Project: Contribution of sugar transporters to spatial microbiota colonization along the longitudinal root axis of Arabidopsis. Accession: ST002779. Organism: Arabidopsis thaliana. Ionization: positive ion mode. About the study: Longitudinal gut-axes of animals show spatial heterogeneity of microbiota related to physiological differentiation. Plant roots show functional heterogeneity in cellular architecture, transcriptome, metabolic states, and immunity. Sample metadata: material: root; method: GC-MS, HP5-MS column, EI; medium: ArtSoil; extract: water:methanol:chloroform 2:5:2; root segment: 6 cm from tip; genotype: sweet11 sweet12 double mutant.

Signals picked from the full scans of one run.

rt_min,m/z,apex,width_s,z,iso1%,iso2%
5.10,163.0,1.6e4,1,1,17,19
5.11,146.1,6.7e4,1,-,-,-
5.12,176.1,1.0e5,1,1,19,9
5.12,191.1,1.4e4,1,-,-,-
5.13,88.0,9.4e3,2,-,-,-
5.13,151.0,2.3e5,1,1,15,8
5.13,258.0,5.5e4,1,1,18,8
5.13,204.1,4.8e4,1,1,18,9
5.13,131.0,4.5e4,2,-,-,-
5.13,110.0,3.9e4,2,1,12,-
5.13,66.0,3.0e4,2,-,-,-
5.13,135.0,2.0e4,2,-,-,-
5.13,155.0,1.9e4,1,1,18,-
5.13,192.0,1.7e4,1,1,23,11
5.13,162.0,1.5e4,1,-,-,-
5.13,64.0,1.5e4,1,-,-,-
5.13,166.0,1.4e4,1,1,13,5
5.13,133.0,1.4e4,2,-,-,-
5.13,94.6,1.3e4,1,-,-,-
5.13,138.0,1.3e4,1,-,-,-
5.13,137.0,1.2e4,1,-,-,-
5.13,208.0,1.1e4,2,-,-,-
5.13,100.0,9.8e3,2,-,-,-
5.13,171.1,4.7e5,1,1,18,8
5.13,186.1,3.1e4,1,1,20,9
5.24,191.0,2.6e4,1,1,18,11
5.25,117.0,1.3e4,2,-,-,-
5.25,133.0,1.3e4,2,-,-,-
5.30,159.0,1.2e4,1,1,19,-
5.31,184.0,2.9e5,1,1,11,4
5.31,77.0,2.3e5,2,-,-,-
5.31,134.0,2.3e5,2,1,10,4
5.31,214.0,1.5e5,1,1,12,4
5.31,229.1,5.9e4,1,1,14,5
5.31,103.1,5.0e4,1,-,-,-
5.31,143.0,3.6e4,1,1,11,7
5.31,140.0,2.8e4,1,1,7,-
5.31,120.0,2.1e4,1,1,14,-
5.31,118.0,1.3e4,2,-,-,-
5.31,91.0,1.2e4,2,-,-,-
5.31,90.1,9.9e3,1,-,-,-
5.35,89.0,4.3e4,1,-,-,-
5.35,81.0,1.7e4,1,-,-,-
5.35,177.1,1.2e4,1,1,14,8
5.35,104.0,1.1e4,2,-,-,-
5.35,73.1,3.7e5,2,1,10,-
5.35,200.1,3.5e5,1,1,12,4
5.35,108.0,4.3e4,1,1,10,-
5.35,199.0,3.3e4,1,-,-,-
5.35,88.0,2.9e4,1,-,-,-
5.35,80.0,2.5e4,1,-,-,-
5.35,157.0,1.5e4,1,-,-,-
5.35,119.1,1.4e4,1,-,-,-
5.35,123.0,9.9e3,1,-,-,-
5.35,216.0,9.7e3,1,1,18,8
5.37,191.1,4.1e4,1,1,18,10
5.37,103.0,2.8e4,2,-,-,-
5.37,133.0,1.2e4,3,-,-,-
5.40,281.0,9.9e4,1,1,28,17
5.40,221.1,9.1e4,1,1,23,14
5.40,263.1,2.4e4,1,1,27,-
5.40,265.0,1.2e4,1,-,-,-
5.40,205.0,1.0e4,1,1,25,-
5.43,126.0,1.2e4,2,-,-,-
5.46,132.1,2.6e4,2,-,-,-
5.51,155.0,1.1e4,1,1,16,6
5.55,113.0,3.4e4,1,1,11,-
5.63,281.0,4.2e4,1,1,31,17
5.85,102.0,2.6e4,3,-,-,-
5.85,175.1,1.6e4,2,1,16,10
5.86,131.1,5.0e4,1,1,15,-
5.93,152.0,1.7e5,1,1,14,4
5.93,167.0,2.1e4,1,1,19,6
5.93,166.1,2.6e4,1,-,-,-
5.96,207.0,2.4e5,1,1,21,12
5.96,191.0,1.4e4,1,1,21,-
5.96,295.1,7.4e4,1,1,29,18
6.16,207.0,4.0e5,1,1,22,12
6.16,73.1,1.9e5,2,1,10,-
6.16,295.1,1.2e5,1,1,31,19
6.16,191.0,2.3e4,1,1,21,-
6.16,279.1,1.7e4,1,1,29,25
6.16,199.0,5.5e4,1,1,13,6
6.16,184.0,4.5e4,2,1,12,6
6.16,110.0,1.8e4,2,1,6,-
6.20,190.1,3.8e4,1,-,-,-
6.20,191.1,3.3e4,1,-,-,-
6.20,66.0,1.5e4,2,-,-,-
6.21,117.1,1.1e5,1,1,13,6
6.21,219.1,1.2e4,1,1,23,14
6.21,133.0,1.2e4,2,-,-,-
6.30,173.1,2.1e4,1,1,15,5
6.30,117.0,1.0e4,1,-,-,-
6.36,177.1,1.2e4,1,1,20,13
6.36,205.0,1.0e4,1,1,21,-
6.45,201.1,1.1e4,1,1,17,7
6.49,72.1,1.6e4,2,-,-,-
6.56,154.0,1.5e4,1,1,16,6
6.61,83.1,1.5e4,1,1,13,-
6.61,145.0,9.7e3,1,-,-,-
6.61,201.1,4.8e4,1,1,16,6
6.61,117.0,9.8e3,2,-,-,-
6.64,105.0,1.3e4,2,-,-,-
6.66,244.0,1.2e4,1,1,19,9
6.67,187.1,1.4e4,1,1,19,7
6.67,103.0,1.2e4,2,1,13,-
6.68,116.1,7.9e4,1,1,12,6
6.85,225.0,9.9e3,1,1,24,14
6.85,240.0,9.6e3,1,1,19,10
6.86,102.1,2.0e4,1,-,-,-
6.87,169.1,3.8e4,1,1,12,-
6.87,154.1,3.5e4,1,-,-,-
6.87,97.1,3.2e4,1,1,12,6
6.87,83.1,3.2e4,1,1,11,5
6.87,87.1,1.6e4,2,-,-,-
6.87,139.1,1.5e4,1,-,-,-
6.87,82.1,1.4e4,1,-,-,-
6.87,126.0,1.3e4,2,-,-,-
6.87,96.1,1.2e4,2,-,-,-
6.87,122.1,1.1e4,1,-,-,-
6.87,124.1,9.9e3,2,1,14,-
6.91,281.0,1.9e4,1,1,29,16
6.92,228.1,9.6e3,1,1,15,6
6.94,154.1,3.6e4,1,1,10,-
6.94,169.1,3.5e4,2,1,15,-
6.94,83.1,3.4e4,1,-,-,-
6.94,97.1,3.0e4,1,1,15,-
6.94,87.1,1.5e4,1,-,-,-
6.94,139.1,1.4e4,1,-,-,-
6.94,126.0,1.3e4,2,-,-,-
6.94,82.1,1.2e4,1,-,-,-
6.94,96.1,1.2e4,2,-,-,-
6.94,124.1,9.9e3,1,1,14,-
6.97,251.0,1.1e4,2,-,-,-
6.98,142.1,1.7e4,2,-,-,-
6.99,84.1,6.4e4,2,1,8,-
6.99,265.1,5.1e4,2,1,18,5
6.99,226.1,3.4e4,2,1,16,5
6.99,183.1,3.2e4,2,-,-,-
6.99,211.1,1.7e4,2,-,-,-
7.07,152.0,5.6e4,1,1,14,4
7.07,167.1,2.1e4,1,1,14,6
7.12,86.0,2.1e5,1,1,14,15
7.12,100.0,1.9e5,2,1,12,19
7.12,72.0,1.7e5,1,-,-,-
7.12,117.0,5.7e4,1,-,-,-
7.12,70.0,3.9e4,2,-,-,-
7.12,66.0,2.4e4,2,-,-,-
7.12,118.0,2.3e4,1,-,-,-
7.12,175.0,2.0e4,1,-,-,-
7.12,61.0,1.6e4,2,1,8,-
7.12,144.0,1.5e4,2,-,-,-
7.12,71.1,1.3e4,1,-,-,-
7.12,176.0,9.8e3,1,-,-,-
7.12,147.1,2.7e6,1,1,17,8
7.12,73.1,1.5e6,1,1,11,11
7.12,133.0,9.0e5,1,1,16,8
7.12,220.1,7.0e5,1,1,19,9
7.12,235.1,6.9e5,1,1,19,9
7.12,146.1,3.7e5,1,-,-,-
7.12,160.0,2.3e5,1,1,16,26
7.12,131.0,1.6e5,1,-,-,-
7.12,89.0,1.6e5,1,1,10,6
7.12,103.0,1.3e5,1,1,13,14
7.12,205.1,1.2e5,1,1,19,15
7.12,190.1,1.1e5,1,1,19,10
7.12,174.0,8.1e4,1,-,-,-
7.12,132.0,5.6e4,1,-,-,-
7.12,119.0,5.0e4,1,1,15,7
7.12,163.0,4.8e4,1,1,21,9
7.12,130.0,3.2e4,2,-,-,-
7.12,115.0,2.8e4,1,-,-,-
7.12,116.0,1.9e4,2,-,-,-
7.12,158.0,1.1e4,2,-,-,-
7.12,188.0,1.1e4,1,-,-,-
7.15,155.0,3.6e4,2,1,14,-
7.15,355.1,3.6e4,1,1,38,24
7.15,267.0,2.8e4,1,1,28,20
7.16,142.0,1.2e4,2,-,-,-
7.20,71.0,1.3e4,2,-,-,-
7.27,86.1,3.6e4,1,1,9,-
7.38,187.1,1.4e4,1,1,18,8
7.46,180.1,2.1e4,1,1,17,6
7.51,70.1,1.0e4,2,-,-,-
7.52,73.1,7.4e4,2,1,10,-
7.52,86.1,2.4e4,2,1,12,-
7.52,281.0,1.8e5,2,1,28,18
7.52,369.1,6.7e4,2,1,41,24
7.52,207.0,2.2e4,2,1,23,14
7.52,265.0,1.8e4,2,-,-,-
7.52,249.0,1.1e4,1,1,29,-
7.56,241.0,4.9e4,1,1,18,9
7.67,132.1,6.6e5,1,1,12,6
7.67,73.1,3.9e5,1,1,10,-
7.67,89.0,8.3e4,1,1,11,5
7.67,103.0,1.7e4,2,-,-,-
7.67,102.0,1.7e4,1,-,-,-
7.67,146.1,1.3e4,2,-,-,-
7.67,191.1,1.3e4,2,1,22,13
7.67,86.0,1.2e4,1,-,-,-
